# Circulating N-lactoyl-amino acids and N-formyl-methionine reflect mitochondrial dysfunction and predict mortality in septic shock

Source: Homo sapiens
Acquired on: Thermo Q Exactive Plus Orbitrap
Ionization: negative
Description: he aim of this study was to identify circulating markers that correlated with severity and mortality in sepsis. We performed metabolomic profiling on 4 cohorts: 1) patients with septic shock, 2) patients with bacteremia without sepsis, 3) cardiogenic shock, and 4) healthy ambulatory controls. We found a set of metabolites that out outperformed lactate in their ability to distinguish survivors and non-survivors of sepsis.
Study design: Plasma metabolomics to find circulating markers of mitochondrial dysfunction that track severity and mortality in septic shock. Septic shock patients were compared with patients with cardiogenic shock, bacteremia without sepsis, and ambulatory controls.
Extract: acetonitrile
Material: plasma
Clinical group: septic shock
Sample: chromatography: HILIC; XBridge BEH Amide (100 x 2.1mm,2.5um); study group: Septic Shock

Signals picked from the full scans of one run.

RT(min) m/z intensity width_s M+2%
3.21 112.057 1.1e5 9 -
3.21 191.049 1.0e5 9 -
3.21 129.028 9.1e4 14 -
3.21 445.106 8.7e4 7 -
3.21 192.990 7.2e4 6 -
3.21 102.020 4.8e4 8 -
3.23 171.008 8.9e5 7 -
3.23 73.030 6.5e5 21 -
3.23 286.925 5.2e5 7 -
3.23 288.923 4.8e5 8 -
3.23 173.005 3.1e5 14 -
3.23 178.023 2.8e5 13 -
3.23 250.949 2.3e5 8 -
3.23 290.919 1.6e5 7 -
3.23 443.075 1.6e5 6 -
3.23 137.892 1.3e5 17 -
3.23 153.869 1.1e5 10 -
3.23 425.121 9.1e4 6 -
3.23 112.065 5.6e4 6 -
3.24 187.003 8.8e5 7 -
3.24 148.040 5.6e5 29 -
3.24 113.049 5.5e5 10 -
3.24 77.040 5.2e5 13 -
3.24 83.014 4.3e5 13 -
3.24 111.020 3.5e5 8 -
3.24 189.000 2.5e5 9 -
3.24 154.881 2.4e5 10 -
3.24 181.058 2.0e5 13 -
3.24 132.900 1.9e5 19 -
3.24 146.025 1.8e5 12 -
3.24 252.946 1.7e5 6 -
3.24 202.072 1.1e5 10 -
3.24 360.109 1.0e5 21 -
3.24 96.993 9.6e4 13 -
3.24 262.620 8.8e4 12 -
3.24 102.028 8.5e4 5 -
3.24 168.857 6.1e4 9 -
3.24 260.114 6.1e4 10 -
3.24 501.068 5.3e4 7 -
3.26 152.884 6.7e5 10 -
3.26 213.017 5.4e5 12 -
3.26 448.307 4.0e5 9 -
3.26 132.045 3.6e5 10 -
3.26 215.014 2.3e5 9 -
3.26 170.997 1.6e5 10 -
3.26 304.094 1.6e5 15 -
3.26 218.031 1.5e5 10 -
3.26 226.817 1.2e5 8 -
3.26 245.140 1.1e5 12 -
3.26 162.023 1.1e5 10 -
3.26 164.836 7.1e4 27 -
3.28 96.970 6.0e5 13 -
3.28 259.027 3.2e5 9 -
3.28 75.009 2.8e5 26 -
3.28 110.899 2.7e5 22 -
3.28 160.041 2.1e5 8 -
3.28 212.839 1.9e5 10 -
3.28 199.805 1.5e5 15 -
3.28 286.772 1.3e5 8 -
3.28 257.151 1.3e5 9 -
3.28 257.078 1.3e5 7 -
3.28 132.868 1.3e5 38 -
3.28 371.105 1.1e5 10 -
3.28 327.077 1.0e5 10 -
3.28 484.284 9.9e4 7 -
3.28 110.036 9.3e4 21 -
3.28 284.065 9.3e4 8 -
3.28 257.044 9.0e4 9 -
3.28 280.036 8.4e4 6 -
3.28 129.030 7.4e4 10 -
3.28 182.032 7.2e4 10 -
3.28 120.045 7.1e4 7 -
3.28 345.088 7.0e4 10 -
3.28 135.971 7.0e4 15 -
3.28 291.075 5.4e4 7 -
3.30 268.801 5.8e5 8 -
3.30 293.997 5.3e5 12 -
3.30 389.138 5.2e5 10 34
3.30 193.036 5.2e5 8 -
3.30 239.093 4.7e5 12 -
3.30 270.798 4.5e5 7 -
3.30 108.902 4.5e5 16 -
3.30 210.842 3.8e5 9 -
3.30 111.009 3.7e5 13 -
3.30 337.041 3.5e5 10 -
3.30 152.023 3.3e5 10 -
3.30 178.077 3.2e5 10 -
3.30 369.120 3.0e5 8 -
3.30 133.014 2.9e5 20 -
3.30 190.931 2.8e5 21 -
3.30 208.846 2.6e5 9 -
3.30 128.970 2.6e5 12 -
3.30 284.775 2.4e5 8 -
3.30 265.061 2.2e5 8 -
3.30 98.967 2.2e5 6 -
3.30 368.118 2.2e5 12 -
3.30 112.012 2.1e5 9 -
3.30 216.993 2.1e5 14 -
3.30 249.088 2.0e5 14 -
3.30 267.135 2.0e5 10 -
3.30 163.025 1.6e5 8 -
3.30 272.795 1.5e5 7 -
3.30 156.997 1.5e5 10 -
3.30 326.760 1.4e5 8 -
3.30 94.030 1.4e5 37 -
3.30 270.044 1.2e5 10 -
3.30 311.071 1.2e5 12 -
3.30 421.128 1.1e5 12 -
3.30 313.120 9.9e4 7 -
3.30 122.976 9.7e4 12 -
3.30 380.068 9.6e4 12 -
3.30 381.119 8.9e4 13 -
3.30 336.044 7.7e4 9 -
3.30 317.068 5.7e4 12 -
3.32 255.135 8.1e5 15 -
3.32 214.997 7.9e5 12 -
3.32 115.004 6.5e5 15 -
3.32 440.139 5.0e5 12 -
3.32 263.064 4.7e5 9 -
3.32 208.062 3.9e5 12 -
3.32 266.804 3.6e5 8 -
3.32 381.064 3.1e5 13 -
3.32 219.024 2.6e5 7 -
3.32 199.002 2.6e5 12 -
3.32 246.099 2.3e5 12 -
3.32 100.012 2.2e5 13 -
3.32 158.939 1.9e5 20 -
3.32 262.112 1.8e5 8 -
3.32 293.176 1.8e5 10 -
3.32 278.070 1.6e5 12 -
3.32 217.017 1.6e5 10 -
3.32 328.757 1.4e5 8 -
3.32 251.004 1.4e5 26 -
3.32 159.030 1.4e5 12 -
3.32 179.108 1.3e5 6 -
3.32 282.778 1.3e5 9 -
3.32 222.968 1.2e5 13 -
3.32 295.993 1.0e5 16 -
3.32 369.132 1.0e5 8 -
3.32 257.007 9.4e4 5 -
3.32 257.176 8.9e4 7 -
3.32 209.118 8.5e4 6 -
3.32 300.068 8.5e4 7 -
3.32 96.290 8.3e4 7 -
3.32 391.043 8.1e4 20 -
3.32 401.146 8.0e4 12 -
3.32 281.108 6.8e4 9 -
3.32 311.078 6.5e4 12 -
3.32 396.113 6.3e4 18 -
3.32 169.834 5.6e4 15 -
3.34 190.055 8.4e5 24 -
3.34 135.045 7.4e5 9 -
3.34 163.040 7.2e5 9 -
3.34 72.993 4.6e5 32 -
3.34 158.082 4.3e5 33 -
3.34 200.035 3.7e5 7 -
3.34 188.093 3.1e5 14 -
3.34 220.971 3.0e5 12 -
3.34 211.049 2.9e5 8 -
3.34 134.038 2.5e5 7 -
3.34 209.034 2.0e5 6 -
3.34 173.057 1.8e5 10 -
3.34 200.999 1.5e5 10 -
3.34 213.046 1.2e5 5 -
3.34 255.064 1.1e5 7 -
3.34 119.050 1.1e5 8 -
3.34 202.032 1.0e5 7 -
3.34 155.016 9.6e4 12 -
3.34 421.044 8.7e4 14 -
3.34 292.071 8.4e4 21 -
3.34 258.992 8.0e4 15 -
3.34 248.096 7.6e4 14 -
3.34 452.168 7.0e4 13 -
3.34 179.038 6.9e4 11 -
3.34 173.009 5.8e4 11 -
3.34 98.949 4.9e4 18 -
3.36 367.104 1.0e5 9 -
3.36 277.090 9.1e4 9 -
3.36 172.098 8.8e4 21 -
3.36 244.138 8.2e4 7 -
3.38 208.935 4.8e5 14 -
3.38 346.093 3.4e5 9 -
3.38 310.116 2.9e5 8 -
3.38 252.942 2.2e5 21 -
3.38 330.919 1.9e5 20 41
3.38 348.090 1.3e5 8 -
3.38 256.139 8.5e4 13 -
3.38 367.055 7.5e4 8 -
3.38 325.004 6.3e4 16 -
3.38 241.024 5.2e4 6 -
3.40 185.022 4.4e5 13 -
3.40 253.020 2.1e5 18 -
3.40 210.932 1.8e5 13 -
3.40 187.019 1.5e5 13 -
3.40 207.051 1.1e5 19 -
3.40 282.052 6.1e4 7 -
3.40 252.023 5.8e4 12 -
3.40 136.052 5.6e4 7 -
3.40 234.931 5.5e4 19 -
3.40 186.077 4.6e4 13 -
3.42 245.078 4.6e5 9 -
3.42 162.839 2.2e5 30 -
3.42 162.042 1.4e5 8 -
3.42 254.939 8.3e4 21 -
3.42 210.060 7.5e4 7 -
3.42 82.030 5.6e4 20 -
3.42 305.099 5.0e4 7 -
3.44 464.185 1.3e5 8 -
3.44 502.159 1.1e5 8 -
3.44 193.014 9.6e4 7 -
3.44 312.909 9.2e4 19 -
3.44 466.181 5.6e4 6 -
3.46 305.055 6.2e5 10 33
3.46 500.162 1.7e5 10 -
3.46 114.031 1.2e5 10 -
3.46 136.033 4.2e4 13 -
3.46 286.912 4.1e4 10 -
3.46 276.055 4.0e4 6 -
3.48 107.050 2.2e5 26 -
3.48 293.055 1.0e5 10 -
3.48 245.025 9.9e4 18 -
3.48 257.078 8.2e4 7 -
3.48 97.005 6.3e4 7 -
3.48 158.021 5.7e4 17 -
3.48 89.027 5.4e4 11 -
3.48 87.020 4.3e4 8 -
3.48 232.925 4.2e4 12 -
3.50 151.040 5.9e5 27 -
3.50 248.024 5.0e5 11 -
3.50 243.028 3.1e5 17 -
3.50 197.958 1.4e5 24 -
3.50 137.036 1.2e5 25 -
3.50 199.954 5.9e4 18 -
3.50 141.019 4.3e4 7 -
3.50 838.672 4.2e4 11 -
3.50 118.970 3.9e4 12 -
3.52 198.954 5.4e5 22 -
3.52 599.321 3.1e5 6 -
3.52 160.842 2.2e5 27 -
3.52 621.305 1.7e5 6 -
3.52 356.176 1.5e5 5 -
3.52 258.921 1.4e5 25 -
3.52 172.958 6.9e4 17 -
3.52 528.090 6.3e4 13 -
3.54 597.306 4.3e5 6 -
3.54 156.067 1.0e5 31 -
3.54 300.113 5.3e4 7 -
3.54 336.160 5.0e4 10 -
3.54 276.932 4.8e4 19 -
3.54 200.951 4.2e4 14 -
3.56 215.015 5.5e5 8 38
3.56 368.118 4.8e5 5 -
3.56 332.077 9.8e4 8 -
3.56 296.100 5.9e4 10 -
3.58 204.030 6.4e5 8 -
3.58 326.107 2.3e5 7 -
3.58 529.193 1.5e5 6 -
3.58 479.229 7.9e4 5 -
3.58 571.290 6.9e4 5 -
3.58 216.030 4.6e4 5 -
3.58 192.050 4.1e4 14 -
3.60 180.053 6.7e5 7 -
3.60 142.973 3.5e5 26 -
3.60 262.621 2.1e5 6 -
3.60 195.976 1.7e5 25 -
3.60 526.248 7.4e4 7 -
3.60 569.274 7.2e4 5 -
3.60 184.098 7.1e4 19 -
3.60 355.144 6.2e4 10 -
3.60 218.941 4.3e4 12 -
3.62 243.135 7.1e5 6 -
3.62 77.016 3.4e5 10 -
3.62 268.065 2.0e5 7 -
3.62 477.188 5.3e4 10 -
3.62 240.028 4.0e4 6 -
3.64 70.946 5.6e5 24 -
3.64 479.204 5.3e5 6 -
3.64 252.088 4.1e5 6 -
3.64 140.976 3.8e5 25 -
3.64 127.051 2.2e5 5 -
3.64 350.089 1.9e5 6 -
3.64 356.099 1.8e5 6 -
3.64 468.126 1.7e5 5 -
3.64 515.180 1.6e5 7 -
3.64 335.135 1.4e5 8 -
3.64 99.926 1.4e5 26 -
3.64 421.128 6.9e4 6 -
3.64 476.168 6.8e4 5 -
3.64 138.988 4.4e4 18 -
3.66 139.985 7.2e5 11 -
3.66 528.264 5.6e5 7 -
3.66 434.157 5.3e5 5 -
3.66 89.970 2.2e5 23 -
3.66 138.056 1.4e5 13 -
3.66 123.949 1.1e5 22 -
3.66 290.776 8.6e4 16 -
3.66 293.066 8.6e4 7 -
3.66 291.210 4.6e4 6 -
3.68 128.035 8.6e5 10 -
3.68 264.102 7.5e5 6 -
3.68 72.943 5.3e5 24 -
3.68 199.038 4.5e5 19 -
3.68 87.973 3.4e5 25 -
3.68 173.082 3.1e5 12 -
3.68 288.779 2.7e5 17 -
3.68 127.015 2.6e5 24 -
3.68 230.067 2.3e5 6 -
3.68 257.176 2.2e5 6 -
3.68 134.013 1.9e5 10 -
3.68 245.093 1.8e5 6 -
3.68 193.979 1.4e5 23 -
3.68 274.057 1.2e5 6 -
3.68 125.946 1.1e5 14 -
3.68 310.034 1.1e5 6 -
3.68 364.173 1.1e5 10 -
3.68 125.036 1.1e5 16 -
3.68 219.114 1.0e5 5 -
3.68 157.051 9.1e4 22 -
3.68 197.973 8.4e4 23 -
3.68 141.980 7.6e4 7 -
3.68 106.923 7.6e4 22 -
3.68 385.116 6.9e4 6 -
3.68 121.033 6.5e4 8 -
3.68 197.022 6.3e4 10 -
3.70 166.018 8.3e5 7 -
3.70 131.035 7.4e5 14 -
3.70 201.113 7.1e5 7 -
3.70 196.029 6.0e5 7 -
3.70 112.999 5.7e5 13 -
3.70 105.019 5.2e5 18 -
3.70 112.986 4.8e5 14 -
3.70 478.183 4.4e5 6 -
3.70 220.062 4.4e5 6 -
3.70 222.077 4.4e5 6 -
3.70 176.072 3.9e5 6 -
3.70 161.046 3.8e5 8 -
3.70 481.245 3.7e5 7 -
3.70 119.045 3.4e5 13 -
3.70 159.066 3.3e5 11 -
3.70 187.098 2.9e5 13 -
3.70 217.036 2.3e5 6 -
3.70 319.059 2.2e5 6 -
3.70 108.030 1.9e5 11 -
3.70 333.039 1.8e5 7 -
3.70 203.050 1.7e5 7 -
3.70 317.115 1.6e5 5 -
3.70 269.213 1.5e5 28 -
3.70 123.049 1.5e5 14 -
3.70 88.041 1.3e5 18 -
3.70 98.036 1.1e5 10 -
3.70 138.020 1.0e5 39 -
3.70 114.056 8.9e4 27 -
3.70 156.030 8.1e4 14 -
3.70 174.077 7.7e4 6 -
3.70 341.197 7.6e4 5 -
3.70 126.056 7.2e4 21 -
3.70 118.059 6.7e4 18 -
3.70 123.020 6.5e4 22 -
3.70 243.124 6.1e4 8 -
3.70 192.067 5.9e4 17 -
3.70 108.021 5.6e4 10 -
3.72 94.981 6.8e5 6 -
3.72 142.051 6.8e5 13 -
3.72 255.161 6.5e5 6 -
3.72 93.997 6.2e5 4 -
3.72 79.958 6.2e5 5 -
3.72 129.036 6.1e5 5 -
3.72 129.056 5.9e5 28 -
3.72 183.139 5.9e5 5 -
3.72 357.083 5.6e5 7 -
3.72 88.004 5.6e5 14 -
3.72 105.053 5.3e5 6 -
3.72 221.111 4.8e5 5 -
3.72 252.063 4.7e5 5 -
3.72 310.094 4.6e5 7 -
3.72 158.082 4.6e5 7 -
3.72 74.025 4.0e5 18 -
3.72 126.031 3.9e5 18 -
3.72 281.249 3.8e5 22 -
3.72 237.025 3.7e5 4 -
3.72 192.981 3.2e5 5 -
3.72 130.051 3.1e5 13 -
3.72 167.046 3.0e5 6 -
3.72 231.992 2.9e5 5 -
3.72 162.032 2.8e5 5 -
3.72 185.046 2.8e5 5 -
3.72 200.039 2.7e5 10 -
3.72 106.981 2.6e5 5 -
3.72 279.233 2.6e5 18 -
3.72 160.025 2.5e5 5 -
3.72 143.035 2.4e5 7 -
3.72 99.046 2.4e5 5 -
3.72 125.991 2.2e5 4 -
3.72 313.067 2.2e5 6 -
3.72 165.042 2.1e5 6 -
3.72 240.984 2.0e5 6 -
3.72 196.048 1.9e5 5 -
3.72 201.035 1.5e5 17 -
3.72 327.073 1.5e5 8 -
3.72 347.048 1.5e5 6 -
